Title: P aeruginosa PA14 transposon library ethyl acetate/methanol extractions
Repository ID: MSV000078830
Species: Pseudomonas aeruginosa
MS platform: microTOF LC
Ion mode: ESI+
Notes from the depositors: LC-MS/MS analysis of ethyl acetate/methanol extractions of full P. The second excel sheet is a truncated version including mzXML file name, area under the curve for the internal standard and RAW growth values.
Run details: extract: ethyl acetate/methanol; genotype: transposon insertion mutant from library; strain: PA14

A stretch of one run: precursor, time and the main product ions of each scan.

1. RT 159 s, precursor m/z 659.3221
peakList = {141.102: 16, 169.095: 30, 199.106: 15, 227.102: 31, 229.119: 12, 245.127: 13, 247.130: 11, 344.179: 100, 345.182: 15, 491.245: 11}

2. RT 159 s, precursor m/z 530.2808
peakList = {70.065: 10, 120.082: 7, 127.086: 19, 155.079: 29, 217.134: 13, 229.152: 100, 230.156: 21, 284.135: 11, 286.172: 10, 383.227: 17}

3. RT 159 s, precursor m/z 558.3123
peakList = {70.065: 11, 195.105: 8, 197.126: 6, 229.152: 7, 263.136: 100, 264.139: 12, 327.201: 5, 360.189: 91, 361.192: 17, 362.202: 4}

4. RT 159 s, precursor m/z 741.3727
peakList = {155.080: 39, 183.153: 26, 230.112: 100, 252.133: 36, 337.227: 49, 365.214: 66, 484.290: 74, 485.298: 31, 512.281: 71, 513.288: 34}

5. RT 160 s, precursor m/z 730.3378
peakList = {137.082: 8, 217.129: 43, 226.155: 11, 244.162: 100, 340.124: 11, 453.692: 8, 488.284: 25, 489.282: 8, 617.213: 8, 728.420: 10}

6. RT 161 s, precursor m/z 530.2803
peakList = {120.083: 7, 127.084: 19, 155.077: 45, 183.144: 7, 217.135: 11, 229.153: 100, 230.156: 20, 286.175: 18, 302.147: 7, 383.231: 14}

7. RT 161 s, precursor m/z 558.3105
peakList = {167.121: 5, 171.144: 12, 195.117: 5, 199.153: 5, 229.152: 4, 263.138: 100, 264.140: 8, 352.653: 4, 360.192: 86, 361.192: 14}

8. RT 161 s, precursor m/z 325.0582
peakList = {99.033: 9, 100.012: 11, 120.043: 21, 146.023: 31, 151.048: 10, 172.043: 54, 180.047: 17, 190.032: 100, 191.034: 19, 325.059: 11}

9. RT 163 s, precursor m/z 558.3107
peakList = {70.063: 3, 167.120: 7, 171.143: 4, 195.109: 6, 217.132: 8, 263.138: 100, 264.141: 10, 265.144: 3, 360.190: 76, 361.194: 24}

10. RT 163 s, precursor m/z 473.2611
peakList = {183.148: 6, 215.134: 9, 217.133: 29, 218.137: 6, 229.154: 100, 230.155: 14, 245.123: 14, 376.217: 5, 377.235: 6, 407.185: 6}

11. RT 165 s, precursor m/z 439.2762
peakList = {70.064: 11, 86.094: 18, 98.057: 13, 167.119: 11, 183.148: 62, 184.156: 9, 211.145: 38, 212.142: 10, 229.155: 100, 326.208: 41}

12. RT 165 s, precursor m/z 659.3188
peakList = {141.099: 22, 169.096: 20, 199.102: 20, 217.128: 17, 227.099: 64, 229.113: 14, 316.165: 15, 344.180: 100, 345.186: 25, 491.246: 13}

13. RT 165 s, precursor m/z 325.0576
peakList = {100.020: 13, 110.056: 9, 146.026: 24, 154.024: 10, 172.041: 48, 172.178: 9, 174.040: 9, 182.042: 9, 190.033: 100, 191.032: 12}

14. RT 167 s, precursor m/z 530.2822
peakList = {70.066: 4, 127.086: 19, 155.080: 32, 229.155: 100, 230.157: 8, 274.154: 5, 284.138: 7}

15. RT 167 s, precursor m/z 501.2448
peakList = {70.066: 31, 136.073: 33, 155.081: 28, 183.148: 34, 213.088: 45, 217.132: 19, 230.112: 100, 233.128: 29, 245.124: 20, 337.225: 32}

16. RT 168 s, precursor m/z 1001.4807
peakList = {229.156: 37, 230.113: 100, 233.129: 51, 252.134: 50, 261.120: 59, 337.222: 51, 365.223: 60, 408.190: 29, 594.324: 50, 772.432: 35}

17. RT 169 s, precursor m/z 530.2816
peakList = {70.067: 4, 120.083: 4, 127.087: 21, 155.081: 28, 183.149: 3, 229.155: 100, 230.156: 11, 284.140: 6, 302.152: 5}

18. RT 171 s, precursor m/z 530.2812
peakList = {70.066: 7, 120.081: 4, 127.086: 28, 155.080: 28, 217.127: 6, 229.154: 100, 230.155: 13, 284.139: 5, 376.220: 4}

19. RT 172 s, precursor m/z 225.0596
peakList = {153.036: 8, 170.051: 9, 171.054: 8, 179.057: 100, 180.063: 23, 197.072: 33, 197.959: 10, 206.076: 8, 207.057: 26, 208.060: 10}

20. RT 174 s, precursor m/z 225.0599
peakList = {109.055: 8, 120.049: 8, 170.051: 9, 170.118: 9, 171.058: 9, 174.986: 11, 179.060: 100, 180.064: 20, 197.066: 10, 207.053: 32}

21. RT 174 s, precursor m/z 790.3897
peakList = {229.156: 75, 230.157: 16, 233.127: 65, 245.127: 19, 261.128: 20, 286.170: 52, 383.228: 100, 384.226: 24, 530.296: 15, 562.251: 13}

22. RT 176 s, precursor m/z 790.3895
peakList = {136.075: 20, 155.083: 14, 229.152: 39, 233.132: 16, 261.120: 37, 286.174: 29, 337.218: 17, 383.227: 100, 384.228: 15, 530.297: 14}

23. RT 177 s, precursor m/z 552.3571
peakList = {70.066: 9, 183.149: 34, 211.142: 43, 229.155: 100, 230.157: 13, 306.216: 9, 307.220: 5, 324.228: 10, 326.211: 7, 342.238: 7}

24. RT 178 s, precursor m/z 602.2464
peakList = {116.067: 18, 166.068: 15, 167.080: 17, 217.129: 100, 229.152: 16, 243.083: 17, 245.126: 51, 263.134: 20, 321.108: 15, 340.132: 20}

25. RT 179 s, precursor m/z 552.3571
peakList = {70.065: 9, 86.095: 10, 126.051: 9, 147.055: 8, 165.139: 9, 183.148: 37, 211.141: 55, 229.153: 100, 230.161: 21, 342.240: 9}

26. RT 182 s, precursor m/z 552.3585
peakList = {183.150: 33, 187.109: 7, 211.144: 46, 229.154: 100, 230.160: 8, 244.129: 11, 324.224: 19, 379.814: 7, 381.156: 7, 421.283: 8}

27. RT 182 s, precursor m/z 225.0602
peakList = {139.925: 6, 152.044: 8, 171.052: 7, 179.059: 100, 180.059: 15, 181.071: 9, 196.080: 7, 197.072: 9, 207.057: 33, 208.055: 9}

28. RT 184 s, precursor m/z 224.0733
peakList = {152.045: 13, 153.048: 7, 155.069: 6, 156.972: 6, 179.058: 100, 180.066: 25, 181.069: 8, 197.072: 16, 207.055: 62, 208.058: 18}

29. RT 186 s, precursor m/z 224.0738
peakList = {152.048: 12, 170.055: 7, 171.050: 6, 179.058: 100, 180.063: 21, 181.075: 13, 197.071: 7, 207.054: 26, 208.055: 10, 224.077: 10}

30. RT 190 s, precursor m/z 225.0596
peakList = {147.055: 6, 150.038: 7, 152.044: 13, 171.058: 15, 178.034: 6, 179.059: 100, 180.065: 24, 197.063: 18, 207.055: 40, 208.053: 11}

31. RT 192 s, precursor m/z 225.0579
peakList = {120.045: 5, 152.044: 20, 154.063: 6, 171.075: 6, 178.027: 13, 179.058: 100, 180.064: 29, 181.070: 10, 197.069: 15, 207.056: 76}

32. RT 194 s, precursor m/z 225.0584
peakList = {152.045: 8, 154.063: 4, 155.061: 5, 178.032: 10, 179.059: 100, 180.065: 17, 181.074: 8, 197.068: 8, 207.055: 47, 208.055: 9}

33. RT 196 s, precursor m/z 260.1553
peakList = {130.064: 39, 135.000: 23, 144.072: 24, 159.068: 79, 175.063: 100, 184.086: 30, 186.055: 24, 206.910: 24, 242.116: 24, 249.129: 29}

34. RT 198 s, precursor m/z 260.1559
peakList = {147.063: 28, 159.067: 55, 160.062: 20, 162.057: 19, 172.075: 24, 175.061: 100, 184.078: 28, 186.093: 46, 188.068: 47, 206.030: 18}

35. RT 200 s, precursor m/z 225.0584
peakList = {152.049: 6, 170.055: 4, 171.055: 7, 179.059: 100, 180.064: 29, 181.069: 9, 197.063: 6, 207.055: 57, 208.067: 8}

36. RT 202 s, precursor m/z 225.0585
peakList = {152.046: 14, 153.048: 6, 170.062: 10, 171.052: 8, 179.060: 100, 180.064: 32, 197.066: 12, 207.057: 38, 208.053: 7, 212.066: 6}

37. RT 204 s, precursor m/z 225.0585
peakList = {152.046: 11, 153.047: 7, 170.061: 5, 179.059: 100, 180.065: 17, 197.069: 7, 207.054: 38, 208.057: 5}

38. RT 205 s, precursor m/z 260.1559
peakList = {146.053: 23, 158.056: 17, 159.066: 100, 160.076: 27, 172.077: 20, 173.084: 36, 175.061: 84, 186.093: 51, 189.075: 32, 226.124: 21}

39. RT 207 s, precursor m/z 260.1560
peakList = {105.033: 28, 159.066: 100, 160.070: 35, 162.053: 38, 172.072: 38, 175.061: 74, 184.077: 30, 186.089: 88, 188.075: 33, 258.153: 30}

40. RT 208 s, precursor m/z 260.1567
peakList = {130.066: 19, 147.071: 22, 158.058: 47, 159.068: 100, 160.068: 32, 162.061: 26, 172.079: 20, 175.061: 99, 186.089: 42, 252.936: 17}

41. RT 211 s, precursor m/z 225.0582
peakList = {152.051: 5, 153.060: 8, 179.059: 100, 180.066: 78, 181.066: 11, 196.965: 5, 197.070: 10, 207.053: 37, 208.062: 12, 212.056: 13}

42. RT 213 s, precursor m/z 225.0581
peakList = {129.061: 7, 153.048: 7, 179.059: 80, 180.066: 100, 181.079: 19, 183.057: 11, 196.071: 7, 207.054: 21, 208.066: 11, 212.060: 24}

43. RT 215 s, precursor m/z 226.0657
peakList = {145.060: 4, 153.042: 5, 154.058: 7, 162.068: 6, 179.058: 69, 180.067: 100, 181.074: 19, 197.070: 11, 207.054: 24, 212.059: 14}

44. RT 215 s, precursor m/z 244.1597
peakList = {98.976: 27, 130.062: 29, 146.058: 25, 147.040: 28, 158.060: 20, 159.066: 100, 164.986: 20, 172.069: 61, 186.089: 29, 242.150: 36}

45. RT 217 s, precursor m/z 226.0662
peakList = {152.046: 10, 155.975: 5, 170.051: 7, 179.060: 79, 180.066: 100, 181.069: 32, 207.057: 13, 212.056: 18, 213.061: 9, 226.065: 6}

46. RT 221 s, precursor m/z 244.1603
peakList = {146.053: 29, 158.060: 12, 159.067: 100, 160.076: 18, 172.076: 51, 174.052: 19, 175.064: 24, 184.076: 25, 186.056: 36, 200.067: 11}

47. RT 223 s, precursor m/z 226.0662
peakList = {152.052: 8, 153.062: 13, 178.031: 6, 179.059: 73, 180.065: 100, 181.073: 22, 207.053: 14, 208.061: 7, 212.057: 19, 213.058: 6}

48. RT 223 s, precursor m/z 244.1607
peakList = {130.062: 10, 159.065: 100, 172.073: 29, 173.087: 14, 175.064: 13, 184.073: 21, 185.082: 13, 186.078: 15, 200.072: 9, 242.154: 8}

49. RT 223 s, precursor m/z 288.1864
peakList = {159.067: 26, 160.072: 19, 172.082: 11, 174.056: 5, 184.075: 7, 185.082: 9, 198.084: 9, 270.184: 100, 271.187: 10, 272.171: 5}

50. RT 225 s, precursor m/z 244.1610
peakList = {146.056: 16, 159.067: 100, 164.078: 12, 170.059: 13, 172.073: 61, 175.083: 12, 184.075: 26, 185.078: 12, 199.100: 13, 242.152: 28}

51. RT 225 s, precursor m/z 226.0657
peakList = {179.056: 48, 180.065: 100, 181.072: 28, 182.079: 7, 202.977: 7, 207.053: 10, 208.066: 9, 210.066: 8, 212.060: 11, 213.061: 9}

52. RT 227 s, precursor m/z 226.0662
peakList = {77.039: 5, 152.047: 7, 153.052: 4, 179.059: 70, 180.067: 100, 181.072: 18, 184.065: 6, 195.091: 4, 208.066: 7, 212.058: 20}

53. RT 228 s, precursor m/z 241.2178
peakList = {130.062: 9, 131.074: 8, 159.066: 65, 160.070: 8, 168.082: 11, 184.076: 100, 185.079: 15, 186.082: 15, 190.076: 8, 199.090: 11}

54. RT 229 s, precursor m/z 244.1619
peakList = {130.064: 6, 146.060: 7, 159.068: 100, 160.073: 15, 168.078: 12, 172.072: 24, 184.075: 54, 185.081: 22, 198.087: 8, 242.155: 54}

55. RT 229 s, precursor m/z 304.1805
peakList = {130.062: 15, 172.077: 18, 176.066: 11, 197.072: 8, 198.087: 19, 218.068: 8, 222.002: 8, 226.133: 9, 284.166: 9, 286.178: 100}

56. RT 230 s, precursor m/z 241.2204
peakList = {159.066: 90, 168.084: 9, 172.072: 55, 173.087: 16, 180.018: 10, 184.074: 100, 185.079: 48, 186.087: 24, 198.091: 17, 213.089: 12}

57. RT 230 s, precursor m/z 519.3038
peakList = {177.071: 8, 186.098: 7, 238.973: 7, 258.145: 14, 258.287: 9, 260.163: 100, 261.168: 8, 296.998: 7, 409.324: 7, 457.270: 11}

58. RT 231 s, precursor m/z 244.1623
peakList = {120.045: 3, 130.064: 7, 145.048: 5, 159.066: 100, 160.071: 22, 172.074: 47, 184.075: 7, 185.080: 10, 242.150: 5}

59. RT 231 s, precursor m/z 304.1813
peakList = {159.065: 39, 174.055: 14, 176.070: 23, 183.067: 9, 184.078: 11, 188.060: 10, 189.075: 11, 198.093: 9, 286.179: 100, 287.184: 11}

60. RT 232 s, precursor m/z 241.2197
peakList = {75.985: 6, 118.067: 5, 146.063: 5, 152.973: 5, 159.066: 100, 168.087: 5, 172.072: 29, 173.086: 6, 184.075: 18, 185.078: 11}

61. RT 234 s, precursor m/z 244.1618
peakList = {130.071: 16, 159.068: 100, 160.070: 14, 172.072: 54, 173.077: 9, 174.083: 8, 175.062: 18, 184.072: 19, 186.072: 8, 242.152: 24}

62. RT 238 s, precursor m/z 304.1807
peakList = {158.061: 12, 159.073: 11, 172.071: 12, 176.064: 27, 188.067: 10, 198.089: 14, 214.086: 13, 286.176: 100, 287.194: 13, 302.172: 14}

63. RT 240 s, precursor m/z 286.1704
peakList = {158.062: 44, 159.067: 34, 174.054: 33, 175.062: 56, 184.075: 100, 185.081: 58, 186.058: 68, 188.072: 35, 198.090: 83, 240.137: 37}

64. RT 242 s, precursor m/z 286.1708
peakList = {159.066: 20, 175.062: 21, 183.063: 27, 184.074: 71, 185.077: 19, 186.062: 30, 198.091: 100, 199.094: 38, 212.101: 22, 240.138: 23}

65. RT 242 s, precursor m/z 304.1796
peakList = {159.068: 17, 175.067: 13, 176.067: 12, 183.058: 11, 184.070: 17, 188.060: 12, 198.103: 10, 252.926: 11, 284.209: 10, 286.179: 100}

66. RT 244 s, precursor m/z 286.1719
peakList = {159.067: 60, 160.070: 22, 172.079: 25, 183.069: 60, 184.074: 88, 185.082: 31, 186.058: 41, 188.068: 29, 198.090: 100, 226.115: 28}

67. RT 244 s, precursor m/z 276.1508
peakList = {147.066: 15, 159.068: 28, 162.055: 16, 175.060: 100, 178.046: 28, 186.098: 18, 188.071: 31, 189.080: 11, 202.086: 23, 274.182: 42}

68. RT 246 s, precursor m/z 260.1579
peakList = {146.059: 13, 147.066: 22, 148.070: 4, 159.067: 5, 172.076: 5, 175.063: 100, 176.066: 15, 188.069: 26, 189.074: 8}

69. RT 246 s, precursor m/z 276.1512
peakList = {147.069: 10, 159.069: 31, 162.054: 10, 173.081: 11, 175.062: 51, 176.067: 14, 188.068: 18, 202.090: 14, 273.203: 8, 274.180: 100}

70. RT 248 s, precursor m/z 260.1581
peakList = {146.057: 13, 147.066: 20, 159.064: 3, 175.062: 100, 176.065: 16, 188.070: 27, 189.074: 6}

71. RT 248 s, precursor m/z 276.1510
peakList = {146.058: 12, 147.068: 15, 159.069: 62, 172.074: 11, 175.062: 100, 176.069: 22, 186.074: 12, 188.063: 18, 202.086: 26, 274.182: 99}

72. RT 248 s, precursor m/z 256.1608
peakList = {146.057: 50, 158.055: 14, 159.067: 41, 174.053: 19, 175.061: 100, 186.054: 65, 187.055: 15, 188.063: 26, 202.079: 14, 256.165: 38}

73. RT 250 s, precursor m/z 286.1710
peakList = {158.059: 30, 159.067: 100, 162.052: 34, 172.073: 22, 183.068: 24, 184.074: 53, 185.082: 38, 186.084: 22, 198.091: 80, 199.095: 18}

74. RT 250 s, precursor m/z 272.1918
peakList = {159.068: 93, 160.071: 21, 162.055: 19, 172.075: 48, 175.064: 9, 184.075: 65, 185.080: 38, 186.089: 28, 198.089: 9, 270.185: 100}

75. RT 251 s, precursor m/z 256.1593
peakList = {146.058: 36, 158.060: 16, 167.056: 14, 174.062: 24, 175.063: 89, 184.066: 13, 186.053: 100, 188.073: 28, 202.082: 19, 216.049: 13}

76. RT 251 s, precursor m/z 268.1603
peakList = {158.060: 6, 159.068: 31, 160.072: 6, 168.077: 17, 172.073: 22, 173.081: 4, 184.076: 100, 185.082: 51, 186.088: 7, 198.092: 13}

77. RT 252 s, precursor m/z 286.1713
peakList = {158.057: 20, 159.067: 100, 162.053: 47, 172.076: 21, 183.067: 25, 184.075: 71, 185.082: 24, 186.083: 19, 198.089: 95, 240.136: 30}

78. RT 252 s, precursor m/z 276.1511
peakList = {146.056: 9, 147.073: 8, 159.067: 11, 175.061: 100, 176.063: 12, 186.081: 6, 188.070: 20, 189.074: 6, 202.088: 19, 274.180: 37}

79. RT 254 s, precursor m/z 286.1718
peakList = {159.068: 83, 162.055: 39, 172.075: 43, 183.070: 29, 184.074: 83, 185.082: 46, 188.070: 27, 198.090: 100, 199.096: 31, 212.104: 37}

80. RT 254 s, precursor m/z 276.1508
peakList = {146.058: 14, 147.069: 11, 159.066: 13, 175.061: 100, 176.065: 21, 188.067: 23, 202.084: 15, 273.202: 11, 274.181: 87, 276.155: 29}

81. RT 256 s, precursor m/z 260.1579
peakList = {133.053: 4, 146.059: 10, 147.068: 19, 175.062: 100, 176.065: 16, 186.055: 17, 187.058: 3, 188.069: 29, 189.075: 6, 258.148: 9}

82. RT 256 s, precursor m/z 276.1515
peakList = {146.059: 11, 147.069: 10, 159.067: 14, 160.072: 10, 175.062: 100, 186.092: 15, 189.073: 12, 202.084: 10, 273.203: 16, 274.184: 66}

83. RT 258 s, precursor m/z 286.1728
peakList = {159.067: 67, 162.053: 26, 172.074: 27, 183.068: 35, 184.074: 83, 185.080: 23, 186.063: 22, 198.090: 100, 199.094: 26, 212.106: 24}

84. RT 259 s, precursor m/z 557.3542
peakList = {177.003: 9, 178.014: 10, 270.186: 62, 271.185: 15, 272.200: 46, 273.196: 21, 286.181: 100, 287.178: 12, 288.188: 10, 289.200: 16}

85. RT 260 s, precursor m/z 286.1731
peakList = {158.058: 37, 159.067: 99, 162.054: 43, 172.074: 50, 176.065: 22, 183.067: 40, 184.074: 83, 185.081: 28, 186.083: 36, 198.091: 100}

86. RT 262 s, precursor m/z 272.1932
peakList = {159.066: 88, 160.071: 15, 168.079: 11, 172.074: 56, 173.080: 12, 184.074: 76, 185.081: 42, 186.087: 13, 198.088: 5, 270.184: 100}

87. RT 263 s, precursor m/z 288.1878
peakList = {158.060: 22, 159.066: 100, 160.071: 15, 162.055: 26, 172.075: 33, 175.061: 22, 184.074: 26, 186.087: 42, 198.088: 25, 286.180: 77}

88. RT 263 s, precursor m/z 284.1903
peakList = {158.058: 53, 159.067: 58, 160.070: 23, 172.074: 26, 174.056: 25, 175.063: 19, 183.066: 58, 184.074: 100, 186.060: 17, 198.089: 83}

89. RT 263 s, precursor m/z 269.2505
peakList = {159.067: 42, 160.076: 5, 168.080: 16, 172.074: 29, 173.079: 9, 184.074: 100, 185.081: 65, 186.090: 21, 198.089: 7, 199.099: 3}

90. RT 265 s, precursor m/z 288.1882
peakList = {158.059: 13, 159.067: 100, 160.071: 21, 162.054: 36, 172.075: 25, 175.064: 12, 184.074: 12, 186.088: 26, 198.091: 17, 286.179: 30}

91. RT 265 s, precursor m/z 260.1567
peakList = {146.058: 9, 147.067: 13, 148.069: 6, 159.066: 10, 175.062: 100, 176.066: 14, 186.053: 19, 187.053: 8, 188.069: 10, 258.148: 17}

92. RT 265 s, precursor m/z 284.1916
peakList = {158.061: 22, 159.067: 99, 160.073: 41, 162.054: 27, 172.073: 48, 184.075: 52, 185.079: 21, 186.062: 37, 198.090: 100, 213.108: 22}

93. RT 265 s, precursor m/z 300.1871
peakList = {159.069: 26, 160.078: 15, 172.075: 51, 173.080: 27, 174.056: 16, 175.064: 21, 183.061: 16, 186.087: 33, 216.105: 14, 298.215: 100}

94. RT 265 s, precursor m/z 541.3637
peakList = {270.186: 100, 271.185: 14, 272.201: 94, 273.204: 11}

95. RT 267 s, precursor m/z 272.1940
peakList = {159.068: 100, 160.071: 20, 168.081: 7, 172.076: 70, 173.080: 17, 184.075: 58, 185.082: 37, 186.089: 15, 198.088: 4, 270.186: 73}

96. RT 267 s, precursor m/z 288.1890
peakList = {158.058: 12, 159.068: 100, 160.071: 13, 162.055: 38, 172.075: 31, 173.082: 8, 175.063: 12, 186.091: 44, 270.184: 9, 286.181: 11}

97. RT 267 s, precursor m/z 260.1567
peakList = {146.061: 14, 147.066: 23, 174.058: 6, 175.062: 100, 176.068: 16, 186.054: 29, 188.069: 45, 189.075: 14, 202.087: 9, 258.146: 12}

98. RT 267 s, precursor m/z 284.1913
peakList = {158.059: 22, 159.068: 100, 160.073: 20, 162.052: 34, 172.070: 56, 175.059: 33, 183.070: 21, 184.073: 75, 185.084: 20, 198.090: 69}

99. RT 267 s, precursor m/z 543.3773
peakList = {185.091: 3, 270.185: 48, 271.193: 6, 272.200: 100, 273.205: 24, 274.203: 3, 288.195: 7}

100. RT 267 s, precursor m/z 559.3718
peakList = {270.186: 59, 271.188: 15, 272.202: 93, 273.207: 19, 274.217: 7, 286.181: 7, 288.194: 100, 289.197: 15, 290.194: 5, 292.163: 5}

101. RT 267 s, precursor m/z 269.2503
peakList = {159.068: 49, 160.074: 4, 168.081: 15, 172.075: 38, 173.082: 9, 184.075: 100, 185.082: 72, 186.089: 24, 198.092: 5, 199.098: 4}

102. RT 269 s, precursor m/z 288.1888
peakList = {158.060: 15, 159.068: 100, 160.072: 9, 162.055: 25, 172.076: 29, 173.081: 8, 175.062: 17, 176.068: 7, 186.090: 36, 286.180: 9}

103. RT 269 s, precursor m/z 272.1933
peakList = {158.061: 6, 159.068: 100, 160.071: 13, 168.082: 10, 172.075: 60, 173.080: 13, 184.075: 78, 185.082: 42, 186.088: 19, 270.186: 97}

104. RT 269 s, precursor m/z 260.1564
peakList = {146.060: 14, 147.067: 21, 161.047: 9, 174.054: 11, 175.062: 100, 176.068: 28, 186.052: 16, 188.068: 17, 189.070: 11, 258.146: 42}

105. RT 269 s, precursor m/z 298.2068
peakList = {146.060: 18, 158.056: 16, 159.064: 91, 160.075: 15, 172.075: 100, 173.078: 17, 175.059: 21, 184.080: 24, 198.094: 17, 296.202: 36}

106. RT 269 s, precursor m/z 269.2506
peakList = {158.063: 4, 159.067: 51, 160.070: 3, 168.079: 9, 172.076: 29, 173.080: 8, 184.076: 100, 185.082: 60, 186.086: 14, 198.092: 8}

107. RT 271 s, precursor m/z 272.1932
peakList = {159.067: 93, 160.072: 18, 168.081: 12, 172.075: 69, 173.081: 9, 184.075: 74, 185.081: 46, 186.088: 16, 198.091: 7, 270.185: 100}

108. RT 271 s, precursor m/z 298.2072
peakList = {159.069: 94, 160.065: 15, 162.058: 21, 172.076: 100, 173.080: 27, 184.071: 19, 186.089: 14, 198.094: 26, 212.104: 11, 296.198: 34}

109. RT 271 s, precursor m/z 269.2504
peakList = {159.068: 42, 168.080: 12, 170.059: 4, 172.075: 31, 173.082: 6, 184.077: 100, 185.083: 64, 186.090: 18, 198.091: 8, 199.099: 4}

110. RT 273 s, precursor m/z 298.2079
peakList = {154.063: 10, 158.060: 13, 159.066: 100, 160.068: 18, 172.074: 90, 173.079: 16, 183.070: 16, 198.090: 22, 228.140: 11, 296.201: 34}

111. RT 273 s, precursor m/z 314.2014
peakList = {158.057: 22, 159.065: 100, 160.071: 28, 162.052: 21, 172.076: 50, 173.085: 26, 184.072: 58, 185.072: 19, 188.068: 24, 199.094: 30}

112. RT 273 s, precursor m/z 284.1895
peakList = {145.053: 17, 146.060: 37, 158.058: 16, 159.069: 38, 175.061: 60, 176.067: 17, 184.075: 24, 186.054: 100, 188.071: 21, 198.089: 17}

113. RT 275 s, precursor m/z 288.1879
peakList = {146.060: 21, 159.067: 90, 162.053: 24, 172.076: 26, 175.062: 100, 176.067: 16, 186.061: 36, 188.069: 23, 189.075: 13, 286.182: 77}

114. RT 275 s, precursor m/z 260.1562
peakList = {104.049: 6, 146.056: 18, 147.068: 18, 159.066: 7, 175.062: 100, 176.065: 16, 186.052: 38, 188.069: 25, 200.100: 8, 258.144: 12}

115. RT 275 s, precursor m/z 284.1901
peakList = {146.060: 51, 147.069: 16, 159.065: 34, 160.070: 24, 172.071: 30, 175.061: 100, 184.077: 19, 186.055: 81, 188.072: 39, 189.075: 19}

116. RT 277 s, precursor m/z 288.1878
peakList = {146.059: 12, 147.066: 21, 159.066: 44, 162.054: 14, 172.074: 13, 175.062: 100, 176.067: 10, 186.062: 38, 188.071: 35, 286.182: 67}

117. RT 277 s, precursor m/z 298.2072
peakList = {145.047: 9, 158.061: 9, 159.066: 100, 160.073: 14, 172.074: 85, 173.078: 26, 184.073: 9, 186.089: 14, 198.089: 15, 296.200: 38}

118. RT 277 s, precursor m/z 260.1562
peakList = {146.059: 42, 147.065: 63, 159.075: 8, 175.063: 100, 176.061: 17, 186.058: 19, 187.056: 16, 188.069: 44, 189.072: 15, 258.144: 22}
